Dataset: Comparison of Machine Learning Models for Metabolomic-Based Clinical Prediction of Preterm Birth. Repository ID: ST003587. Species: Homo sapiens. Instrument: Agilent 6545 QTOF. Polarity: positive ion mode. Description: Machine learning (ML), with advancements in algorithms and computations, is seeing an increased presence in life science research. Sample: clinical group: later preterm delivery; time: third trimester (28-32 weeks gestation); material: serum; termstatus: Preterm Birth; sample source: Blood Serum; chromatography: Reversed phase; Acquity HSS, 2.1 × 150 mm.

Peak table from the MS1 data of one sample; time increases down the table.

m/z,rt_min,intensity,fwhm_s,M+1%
70.991,9.27,1.7e3,199,-
227.200,9.27,7.7e2,4,-
407.777,9.27,4.5e2,11,-
754.498,9.28,4.5e2,10,-
310.200,9.29,9.3e2,4,-
305.207,9.29,5.4e2,6,-
265.177,9.29,5.2e2,6,-
330.226,9.29,4.7e2,3,-
78.999,9.29,4.3e2,39,-
376.304,9.30,7.9e2,4,-
358.257,9.30,1.0e3,4,-
753.495,9.30,9.7e2,11,-
351.156,9.30,5.5e2,3,-
295.189,9.31,9.3e2,4,-
111.117,9.31,5.9e2,4,-
148.580,9.31,5.7e2,3,-
199.169,9.31,5.3e2,5,-
313.200,9.31,4.7e2,4,-
388.242,9.32,1.5e3,12,45
549.341,9.32,9.5e2,14,-
571.354,9.32,6.8e2,11,-
239.161,9.32,5.1e2,4,-
445.197,9.33,5.5e2,13,-
314.340,9.34,4.6e2,9,-
431.296,9.35,2.5e3,7,-
266.638,9.35,1.1e3,4,37
261.182,9.36,4.8e2,5,-
331.151,9.37,3.0e3,4,19
365.171,9.37,1.2e3,5,-
549.843,9.37,5.5e2,12,-
432.299,9.37,5.2e2,9,-
709.469,9.37,1.9e3,11,33
354.226,9.37,1.1e3,4,-
516.304,9.37,9.2e2,7,-
366.229,9.37,5.8e2,10,-
511.286,9.38,8.0e2,4,-
527.328,9.38,1.2e3,12,-
415.210,9.38,8.3e2,5,-
336.164,9.38,8.3e2,4,-
524.851,9.39,4.5e2,15,-
353.228,9.40,7.9e2,3,-
363.176,9.40,5.1e2,5,-
349.197,9.42,9.5e2,5,-
439.228,9.42,2.1e3,3,18
186.185,9.42,6.9e2,3,-
78.999,9.42,4.9e2,14,-
291.156,9.43,1.0e3,4,-
527.830,9.43,7.0e2,13,-
219.114,9.43,4.8e2,4,-
276.195,9.44,2.4e3,3,21
367.207,9.46,1.2e3,4,-
485.145,9.46,1.0e3,3,-
329.207,9.46,9.4e2,9,-
281.172,9.46,4.7e2,4,-
665.443,9.46,2.7e3,10,34
505.315,9.46,1.7e3,14,51
237.146,9.46,4.6e2,5,-
502.837,9.47,5.1e2,13,66
326.231,9.47,4.3e2,4,-
325.176,9.47,5.1e2,8,-
305.208,9.48,5.3e2,17,-
337.103,9.48,2.1e3,4,22
333.166,9.48,5.8e2,6,-
478.291,9.48,5.1e2,3,-
387.270,9.50,5.5e2,7,-
249.182,9.51,1.1e3,7,-
317.172,9.52,1.5e3,4,-
346.132,9.52,1.2e3,3,-
359.218,9.52,7.3e2,8,-
348.129,9.52,6.7e2,4,-
239.127,9.52,5.8e2,4,-
370.111,9.52,5.8e2,4,-
480.825,9.52,6.8e2,10,-
208.133,9.52,4.4e2,3,-
483.302,9.53,2.1e3,11,51
368.114,9.53,8.3e2,3,-
233.151,9.53,6.2e2,4,-
311.197,9.53,4.8e2,4,-
283.187,9.54,6.6e2,12,-
200.201,9.56,7.6e2,5,-
461.289,9.56,2.3e3,12,-
621.417,9.57,3.0e3,10,30
357.277,9.57,9.3e2,4,-
288.633,9.57,5.0e2,5,-
482.323,9.58,7.4e2,5,-
291.646,9.58,6.6e2,5,-
236.640,9.58,4.8e2,3,-
544.338,9.59,1.9e3,4,32
461.791,9.59,1.2e3,12,34
622.389,9.59,5.8e2,11,-
459.313,9.59,4.4e2,11,-
566.319,9.59,5.6e2,6,-
347.160,9.61,1.1e3,3,31
168.578,9.61,8.5e2,4,-
458.811,9.62,7.4e2,13,-
333.166,9.62,6.4e2,5,-
197.096,9.62,5.4e2,3,-
189.091,9.62,5.2e2,3,-
211.100,9.62,5.1e2,4,-
481.275,9.63,7.6e2,4,-
252.127,9.63,7.6e2,4,-
622.890,9.63,4.5e2,9,-
485.309,9.63,4.4e2,6,-
311.125,9.63,9.6e2,4,-
439.235,9.63,7.0e2,3,-
250.178,9.63,5.2e2,19,-
313.096,9.64,1.3e3,4,-
285.101,9.64,6.3e2,5,-
284.330,9.64,4.7e2,12,-
367.207,9.64,4.5e2,3,-
258.623,9.64,7.8e2,4,-
335.217,9.64,5.8e2,6,-
500.273,9.65,9.3e2,4,-
337.074,9.65,6.5e2,3,-
439.777,9.65,1.3e3,12,-
436.798,9.65,7.7e2,12,-
271.136,9.66,5.7e2,6,-
259.127,9.66,4.5e2,3,-
572.434,9.66,4.3e2,9,-
600.375,9.67,7.4e2,12,70
270.623,9.67,4.7e2,3,-
439.276,9.67,2.6e3,13,-
502.291,9.67,2.0e3,4,-
524.273,9.68,5.9e2,3,-
578.392,9.68,8.1e2,11,-
855.562,9.68,5.2e2,13,-
293.150,9.69,1.8e3,4,22
411.197,9.69,5.1e2,4,-
271.167,9.69,5.0e2,4,-
294.206,9.70,1.2e3,4,-
287.632,9.72,1.3e3,4,-
578.864,9.72,6.8e2,13,-
651.427,9.72,4.6e2,3,-
288.633,9.72,2.3e3,5,41
568.336,9.72,1.4e3,4,31
604.290,9.72,1.0e3,6,32
590.320,9.72,7.7e2,4,-
607.401,9.72,6.9e2,4,-
619.255,9.72,5.8e2,5,-
539.312,9.73,1.9e3,4,58
627.297,9.73,1.5e3,3,32
610.307,9.73,1.3e3,4,25
548.297,9.73,5.5e2,2,50
271.657,9.73,4.7e2,3,-
621.280,9.73,7.2e2,6,-
341.207,9.73,6.9e2,4,-
104.106,9.74,2.3e3,4,-
563.374,9.74,1.2e3,3,-
287.129,9.74,1.1e3,5,-
289.631,9.74,1.1e3,5,31
305.135,9.74,4.7e2,3,-
325.670,9.74,4.6e2,4,-
322.294,9.74,4.3e2,2,-
291.646,9.74,2.5e3,5,-
140.068,9.74,2.4e3,5,-
578.362,9.74,1.0e3,14,-
642.244,9.74,4.7e2,4,63
314.340,9.75,8.8e2,9,-
551.311,9.75,5.8e2,4,64
519.348,9.75,2.0e3,4,-
575.884,9.75,4.4e2,11,-
475.322,9.76,2.6e3,4,33
514.393,9.76,4.8e2,3,-
292.148,9.77,9.0e2,4,-
414.785,9.77,5.7e2,12,-
379.172,9.77,5.3e2,4,-
417.263,9.77,2.8e3,13,36
219.195,9.78,1.7e3,4,-
811.536,9.78,8.6e2,11,47
470.367,9.78,5.0e2,4,-
426.341,9.78,4.6e2,4,-
236.221,9.78,7.8e2,4,-
264.252,9.79,6.2e2,5,-
411.270,9.80,2.9e3,3,18
533.364,9.80,2.7e3,10,-
307.166,9.80,2.5e3,4,23
556.851,9.80,9.8e2,10,-
553.871,9.80,4.9e2,13,-
556.349,9.81,1.3e3,14,-
534.365,9.81,8.0e2,10,-
534.838,9.82,1.1e3,11,37
454.290,9.82,6.4e2,3,-
274.112,9.82,6.4e2,4,-
149.023,9.82,6.2e2,4,-
202.590,9.83,1.5e3,4,28
372.346,9.83,5.4e2,6,-
347.181,9.84,1.3e3,4,-
179.588,9.84,5.9e2,3,-
391.162,9.84,9.3e2,3,-
223.104,9.84,5.8e2,3,-
307.188,9.85,5.9e2,4,-
395.250,9.85,2.2e3,11,-
311.197,9.85,8.9e2,4,-
768.514,9.85,6.1e2,11,-
534.336,9.86,1.9e3,12,-
379.208,9.86,1.2e3,3,25
531.858,9.87,6.6e2,12,-
767.511,9.88,1.4e3,11,-
395.751,9.88,9.0e2,12,-
381.223,9.89,6.6e2,7,-
